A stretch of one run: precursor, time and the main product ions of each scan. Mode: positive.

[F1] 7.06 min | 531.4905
MZ = 531.4833,529.1877,528.3998,455.3003,409.8954,381.7919,364.8386,363.0349,352.9477,346.9478,335.2189,304.9820,241.0196,237.1471,202.8978,193.0830,158.9718,137.0580
rel_int = 100,8,5,11,8,7,6,5,8,5,9,6,5,7,7,8,9,10

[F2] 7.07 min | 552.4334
MZ = 552.4345,550.6285,550.5675,512.2895,511.2935,461.3749,460.3672,296.2419,271.2120,267.2140,209.1289,142.9430,135.1174,123.1149
rel_int = 31,100,8,5,6,12,21,4,6,4,6,5,4,4

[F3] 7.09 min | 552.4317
MZ = 552.4369,550.6295,511.2831,473.3755,460.3723,445.3532,236.1475,211.1447,209.1329,173.1303,157.0992,142.9352
rel_int = 24,100,8,4,16,4,6,4,9,6,8,7

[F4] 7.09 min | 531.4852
MZ = 531.4893,472.7191,453.7701,446.9706,430.3911,340.9939,286.9840,280.8704,247.9481,209.8856,206.8977,197.0764,162.0488,132.9860,101.0587,98.9195,90.9742,80.9473
rel_int = 100,7,6,7,6,7,5,6,9,6,6,6,10,5,8,8,8,6

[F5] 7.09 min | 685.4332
MZ = 685.4382,683.5054,650.4884,631.4517,620.6470,611.5801,551.3782,435.2653,399.0161,347.8012,316.8860,282.9762,282.8406,247.8644,221.0819,216.9337,211.0847,188.9075
rel_int = 100,6,4,4,5,4,4,4,4,7,5,4,6,8,5,4,4,4

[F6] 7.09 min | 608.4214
MZ = 608.4235,605.4968,603.4071,573.9756,481.8178,447.3350,437.2774,410.9818,353.2801,303.9082,284.0071,282.2798,252.1891,208.8833,205.9097,182.1260,164.9202,156.9465
rel_int = 100,10,16,9,9,9,10,10,11,8,11,12,13,10,10,15,20,8

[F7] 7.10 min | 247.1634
MZ = 247.1669,206.1391,189.1122,165.1141,125.0911,124.0865,80.9497
rel_int = 9,5,7,7,10,100,12

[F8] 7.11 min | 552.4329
MZ = 552.4337,550.6299,511.2801,461.3788,460.3646,434.8774,269.1891,267.2123,257.1882,209.1274,185.1324,173.1321,142.9377,121.1003,80.9459
rel_int = 16,100,4,6,10,6,4,10,4,5,5,5,5,5,6

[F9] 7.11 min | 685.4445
MZ = 685.4367,683.5567,683.4337,647.9797,521.2615,430.0847,429.0910,392.3314,378.9191,360.0351,357.0705,351.8721,338.1647,316.8765,286.8968,229.0443,177.0082,156.9851
rel_int = 100,3,5,3,4,5,6,4,3,3,3,4,4,3,4,5,5,4

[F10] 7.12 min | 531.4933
MZ = 531.4879,529.4334,489.8001,462.9907,444.9864,441.7384,406.3291,406.1245,243.0300,216.9225,206.8982,196.8673,193.9647,162.0459,138.9059,125.9782,82.9459,80.9494
rel_int = 100,11,9,4,6,5,6,6,5,6,6,13,6,6,7,6,6,9

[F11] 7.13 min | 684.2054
MZ = 684.1999,681.7919,480.0941,455.3308,446.1207,430.0910,429.0862,400.9908,361.0160,359.0342,355.0697,342.0135,301.0595,281.0493,276.8720,240.1046,132.9898,101.0734
rel_int = 86,19,21,17,19,31,100,17,24,22,62,19,21,21,21,20,16,18

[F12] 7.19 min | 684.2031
MZ = 684.2034,682.4480,569.4004,430.0927,429.0924,359.0320,356.0652,355.0713,341.0162,300.8843,299.0554,287.9074,282.8339,281.0480,239.0966,225.0270,221.0866,209.0174
rel_int = 70,15,15,19,100,43,25,39,36,13,14,13,13,13,37,15,16,19

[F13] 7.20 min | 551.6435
MZ = 549.5350,549.3692,511.2741,504.4529,472.9640,460.3728,437.1910,363.9971,296.3206,293.0354,226.9440,161.1359,157.1026,147.1222,144.0955,142.9365,82.9483,79.0559
rel_int = 18,36,32,19,16,25,15,18,14,15,14,16,16,15,17,100,27,15

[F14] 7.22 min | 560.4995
MZ = 560.5067,558.4399,558.2867,557.4545,518.9900,472.9408,467.1400,439.2270,394.9672,388.0161,295.1474,268.8443,242.8540,233.2254,226.9481,216.9260,170.0268,119.9566
rel_int = 100,11,10,13,8,8,8,10,13,9,9,9,10,9,11,10,9,12

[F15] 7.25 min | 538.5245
MZ = 535.2421,521.5095,520.5026,365.1165,303.2051,299.3040,282.2762,281.2907,281.1270,265.3073,265.2645,264.2657,252.8422,252.2675,198.8703,196.8640,160.0339,80.9457
rel_int = 14,20,27,9,7,8,13,7,7,7,11,100,7,17,8,12,7,7

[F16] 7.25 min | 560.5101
MZ = 527.4241,518.7416,382.7410,375.1478,372.1696,371.1648,363.2516,295.1128,282.2740,266.7938,242.8486,227.2065,225.8886,217.9214,159.0025,158.9688,148.9358,80.9479
rel_int = 70,62,62,74,66,64,47,100,62,51,53,49,60,47,51,74,57,81

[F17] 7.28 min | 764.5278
MZ = 764.5378,719.8000,650.5056,626.5072,625.5079,624.5001,623.5067,623.0278,575.4507,495.9104,430.3478,423.7504,413.8776,401.1374,362.7521,313.2784,191.0248,189.1618
rel_int = 29,5,5,7,12,39,100,5,7,5,5,5,6,6,6,6,5,6

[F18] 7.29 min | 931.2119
MZ = 931.2217,929.2208,821.6823,795.6938,554.9561,510.7604,505.8501,449.1436,432.8351,423.8021,404.7286,371.0977,369.2544,358.8255,328.8760,301.0602,167.0907,164.9220
rel_int = 46,100,10,9,8,10,12,12,8,12,13,15,8,9,13,8,13,9

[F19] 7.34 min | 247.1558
MZ = 230.1445,206.1387,203.0615,165.1235,148.0867,125.0894,124.0862,90.9766
rel_int = 6,8,6,6,9,22,100,6

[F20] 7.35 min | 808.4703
MZ = 805.5576,804.8964,673.9427,649.5233,608.2615,574.7175,573.2744,562.9050,526.7674,422.8090,373.2105,329.7538,265.9577,212.2278,200.8650,184.8946,164.0063,124.0857
rel_int = 46,71,62,49,51,47,54,46,44,47,57,46,46,54,72,44,100,53

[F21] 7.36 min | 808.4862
MZ = 808.4760,805.3618,770.4869,694.9532,552.2410,540.7131,511.2549,487.2207,373.2060,343.0876,333.2969,311.0090,275.1351,226.9534,181.0839,167.9780,158.9654,134.0162
rel_int = 100,13,8,7,13,7,9,11,14,7,8,7,13,8,9,20,10,7

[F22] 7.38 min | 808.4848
MZ = 808.4850,728.7781,592.3301,578.1498,552.2391,488.2150,415.2264,376.9215,373.2106,358.8445,329.2432,252.2749,184.8872,184.0712,182.9753,175.0296,167.9805,165.0165
rel_int = 100,7,8,7,14,9,11,7,11,6,9,6,7,9,11,7,15,7

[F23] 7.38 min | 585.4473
MZ = 585.4473,583.3438,450.9133,414.9621,389.9769,345.9807,339.1389,325.9646,285.0557,252.8723,252.0036,250.9041,240.8503,222.9700,216.9184,206.8971,139.1066,82.9484
rel_int = 100,8,12,8,10,8,8,8,8,10,8,7,8,9,7,8,10,14

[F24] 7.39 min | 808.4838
MZ = 808.4874,765.4645,751.8845,671.5157,487.2067,410.8597,398.8297,366.9798,363.1235,346.9298,338.8299,328.8387,324.8671,218.9149,216.9250,205.0108,185.9884,167.9802
rel_int = 100,6,5,5,7,5,5,5,5,7,5,5,5,5,5,5,11,23

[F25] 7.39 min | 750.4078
MZ = 748.5140,712.3870,711.3898,710.3884,709.3812,696.3427,695.3571,694.3694,693.3814,687.9852,679.5181,582.8967,548.8464,448.1488,361.7766,337.1568,226.9494,223.9037
rel_int = 9,11,12,56,100,11,12,10,15,12,11,10,10,10,9,11,15,9

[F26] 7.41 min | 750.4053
MZ = 748.5261,748.4552,712.3870,711.3759,710.3917,709.3839,693.3486,550.7225,332.8064,312.0078,299.0242,292.3015,238.8523,206.8909,203.1783,174.9461,117.0654,109.1017
rel_int = 13,12,16,63,24,100,14,11,11,14,11,13,12,14,11,11,11,15

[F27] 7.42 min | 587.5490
MZ = 587.5518,585.4541,580.6614,538.7021,375.8644,351.2563,309.9608,297.8542,284.9548,258.9387,216.9222,211.0807,208.8868,200.9534,181.0374,177.0212,123.0541,80.9483
rel_int = 100,15,4,2,2,2,2,3,3,3,6,3,6,3,4,4,5,6

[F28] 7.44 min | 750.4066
MZ = 748.5280,747.9292,712.4161,712.3702,711.3817,710.3732,709.3814,695.3380,693.3572,608.4922,482.8459,279.2675,271.0587,264.2628,253.0764,239.0614,226.9546,216.9209
rel_int = 23,10,12,15,67,25,100,12,15,9,10,12,11,11,9,9,19,14

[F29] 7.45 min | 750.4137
MZ = 748.5306,712.3799,711.3815,710.3920,709.3832,693.3478,646.8066,616.8213,487.1996,448.8302,430.8508,388.2199,361.2688,351.8493,226.9477,216.9242,206.8918,187.1479
rel_int = 9,10,47,31,100,12,11,8,9,9,9,8,13,9,14,15,8,8

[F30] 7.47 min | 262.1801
MZ = 262.1832,207.1156,206.1137,189.0912,179.1082,151.1070,148.0822
rel_int = 100,9,18,7,5,9,7

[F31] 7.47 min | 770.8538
MZ = 768.7543,634.8734,626.5175,566.8896,498.9006,430.9035,362.9236,358.8515,310.9142,305.2855,297.9898,227.9535,226.9503,226.8775,164.0063,158.9612,151.1422,96.9202
rel_int = 11,14,10,18,55,15,18,10,10,12,12,31,100,10,12,62,15,9

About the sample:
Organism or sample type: Homo sapiens
Mass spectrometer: maXis
Data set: DrugMetabolism
